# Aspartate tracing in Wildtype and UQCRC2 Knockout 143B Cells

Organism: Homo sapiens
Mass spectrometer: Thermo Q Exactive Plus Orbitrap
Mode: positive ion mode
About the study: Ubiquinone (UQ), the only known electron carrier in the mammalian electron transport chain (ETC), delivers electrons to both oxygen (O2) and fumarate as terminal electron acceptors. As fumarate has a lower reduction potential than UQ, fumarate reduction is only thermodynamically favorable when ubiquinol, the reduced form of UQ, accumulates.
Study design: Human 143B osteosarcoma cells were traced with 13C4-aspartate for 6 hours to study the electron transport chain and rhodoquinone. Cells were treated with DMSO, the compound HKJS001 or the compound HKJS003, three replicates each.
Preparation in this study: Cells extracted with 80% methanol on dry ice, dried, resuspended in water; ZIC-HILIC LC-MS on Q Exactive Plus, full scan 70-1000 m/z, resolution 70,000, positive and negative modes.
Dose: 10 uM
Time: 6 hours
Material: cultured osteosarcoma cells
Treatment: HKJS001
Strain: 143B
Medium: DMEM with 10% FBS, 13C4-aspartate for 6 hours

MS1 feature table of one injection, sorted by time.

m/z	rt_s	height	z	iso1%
371.227	121	6.8e4	-	-
429.278	121	6.4e4	-	-
150.091	121	6.3e4	-	-
208.169	121	5.6e4	-	-
128.143	121	5.1e4	-	-
284.294	121	3.7e4	-	-
198.185	122	8.9e4	-	-
262.237	122	5.5e4	-	-
186.149	122	5.1e4	-	-
817.647	122	4.6e4	-	-
121.065	122	4.4e4	-	-
749.622	124	1.7e5	-	-
156.138	124	1.7e5	-	-
74.098	124	1.4e5	-	-
327.201	124	1.4e5	-	-
164.074	124	1.2e5	-	-
221.169	124	1.2e5	-	-
180.067	124	1.2e5	-	-
246.242	124	7.6e4	-	-
212.105	124	6.8e4	-	-
117.139	124	4.7e4	-	-
435.167	125	1.1e5	-	-
145.985	125	1.1e5	-	-
99.092	125	4.6e4	-	-
267.195	125	4.4e4	-	-
219.112	127	1.1e5	-	-
200.128	127	4.3e4	-	-
137.071	127	4.1e4	-	-
300.201	128	2.1e5	-	-
202.086	128	1.7e5	-	-
212.164	128	1.2e5	-	-
274.165	128	5.1e4	-	-
260.193	128	4.5e4	-	-
460.217	130	1.9e5	-	-
118.123	130	9.0e4	-	-
358.233	130	6.3e4	-	-
177.112	130	6.0e4	-	-
163.123	130	5.4e4	-	-
287.113	130	5.1e4	-	-
202.107	131	1.6e5	-	-
192.159	131	1.5e5	-	-
272.185	131	1.4e5	-	-
196.097	131	1.4e5	-	-
340.259	131	1.3e5	-	-
256.175	131	1.1e5	-	-
140.107	131	9.8e4	-	-
198.149	131	8.5e4	-	-
184.169	131	7.9e4	-	-
136.076	131	7.7e4	-	-
137.060	131	6.0e4	-	-
218.211	131	5.2e4	-	-
184.133	131	4.1e4	-	-
174.149	133	1.6e5	-	-
227.127	133	3.8e4	-	-
305.091	134	8.4e4	-	-
108.081	134	4.7e4	-	-
161.111	134	4.5e4	-	-
210.112	134	4.0e4	-	-
206.154	134	3.9e4	-	-
165.091	134	3.8e4	-	-
157.988	134	3.6e4	-	-
185.128	134	3.6e4	-	-
154.086	135	5.4e4	-	-
120.089	135	3.9e4	-	-
227.175	137	8.5e4	-	-
157.133	137	5.7e4	-	-
212.081	137	4.9e4	-	-
115.054	137	4.5e4	-	-
611.184	137	4.2e4	-	-
148.097	137	4.1e4	-	-
149.074	138	5.1e4	-	-
227.154	138	4.6e4	-	-
517.428	138	3.7e4	-	-
98.060	138	3.5e4	-	-
206.190	138	3.1e4	-	-
267.144	140	1.1e5	-	-
215.978	140	1.1e5	-	-
212.105	140	8.9e4	-	-
74.099	140	5.6e4	-	-
212.128	140	4.6e4	-	-
132.065	140	4.1e4	-	-
134.071	140	3.6e4	-	-
125.082	140	3.1e4	-	-
264.084	140	2.9e4	-	-
209.066	141	5.1e4	-	-
222.116	141	5.1e4	-	-
186.058	141	4.3e4	-	-
230.139	141	4.0e4	-	-
147.080	141	2.8e4	-	-
212.091	143	2.3e5	-	-
109.076	143	5.1e4	-	-
137.025	143	4.9e4	-	-
82.014	143	4.3e4	-	-
788.670	143	4.0e4	-	-
104.037	143	3.3e4	-	-
160.076	144	9.5e4	-	-
758.220	144	4.3e4	-	-
876.798	144	4.2e4	-	-
304.190	144	3.7e4	-	-
242.175	144	3.6e4	-	-
804.487	144	3.6e4	-	-
237.196	146	6.9e4	-	-
121.101	146	5.1e4	-	-
249.185	146	4.4e4	-	-
257.149	146	4.4e4	-	-
214.180	146	3.8e4	-	-
716.435	146	3.2e4	-	-
216.123	146	3.0e4	-	-
295.226	147	4.0e4	-	-
73.029	147	3.8e4	-	-
770.601	147	3.2e4	-	-
178.159	147	3.2e4	-	-
188.107	149	6.4e4	-	-
89.073	149	3.3e4	-	-
213.112	149	3.0e4	-	-
138.091	151	1.2e5	-	-
212.104	151	7.0e4	-	-
148.076	151	4.1e4	-	-
134.117	151	3.2e4	-	-
122.060	151	3.1e4	-	-
352.182	153	1.4e5	-	-
162.058	153	1.1e5	-	-
207.017	153	4.0e4	-	-
138.055	153	3.8e4	-	-
848.513	153	3.8e4	-	-
236.073	153	3.3e4	-	-
270.315	153	2.9e4	-	-
109.065	154	4.0e4	-	-
115.075	154	3.3e4	-	-
436.341	154	3.2e4	-	-
135.117	154	2.9e4	-	-
194.154	156	5.3e4	-	-
271.226	156	3.5e4	-	-
199.177	156	3.4e4	-	-
332.185	156	3.0e4	-	-
435.167	157	1.1e5	-	-
283.122	157	7.1e4	-	-
332.331	157	6.0e4	-	-
684.202	157	4.4e4	-	-
304.190	157	4.0e4	-	-
134.060	157	3.8e4	-	-
384.221	157	3.7e4	-	-
143.081	157	3.6e4	-	-
396.331	157	3.6e4	-	-
476.306	157	3.4e4	-	-
177.091	157	3.3e4	-	-
213.138	159	2.0e5	1	17
244.189	159	2.0e5	-	-
258.196	159	1.4e5	-	-
137.107	159	8.8e4	-	-
227.154	159	6.7e4	-	-
382.041	159	6.5e4	-	-
161.107	159	5.7e4	-	-
151.086	159	4.3e4	-	-
484.384	159	2.9e4	-	-
251.185	160	3.8e4	-	-
470.420	160	3.3e4	-	-
420.331	162	6.0e4	-	-
708.510	162	4.3e4	-	-
152.100	162	4.2e4	-	-
168.123	162	4.0e4	-	-
716.436	162	3.7e4	-	-
121.101	162	3.4e4	-	-
140.070	162	3.2e4	-	-
509.184	163	6.6e4	-	-
122.096	163	4.4e4	-	-
181.108	163	4.3e4	-	-
256.175	163	4.0e4	-	-
545.460	163	3.9e4	-	-
210.112	163	3.4e4	-	-
93.070	163	3.4e4	-	-
220.169	163	3.1e4	-	-
126.128	163	3.0e4	-	-
171.145	165	9.9e4	-	-
194.081	165	7.3e4	-	-
358.233	165	4.3e4	-	-
161.132	165	4.0e4	-	-
117.960	165	3.8e4	-	-
299.100	168	1.8e5	-	-
300.092	168	6.5e4	-	-
162.091	168	3.4e4	-	-
214.180	168	3.3e4	-	-
165.102	168	2.9e4	-	-
116.053	170	9.3e4	-	-
151.112	170	2.9e4	-	-
113.071	172	7.1e4	-	-
402.211	172	4.9e4	-	-
223.169	172	4.1e4	-	-
225.138	172	4.0e4	-	-
123.117	172	3.7e4	-	-
176.093	172	3.7e4	-	-
271.143	172	3.4e4	-	-
201.123	172	3.2e4	-	-
440.357	172	3.2e4	-	-
280.096	173	1.5e5	-	-
170.165	173	1.5e5	-	-
143.118	173	1.4e5	-	-
242.284	173	1.0e5	-	-
105.111	173	8.9e4	-	-
215.150	173	7.7e4	-	-
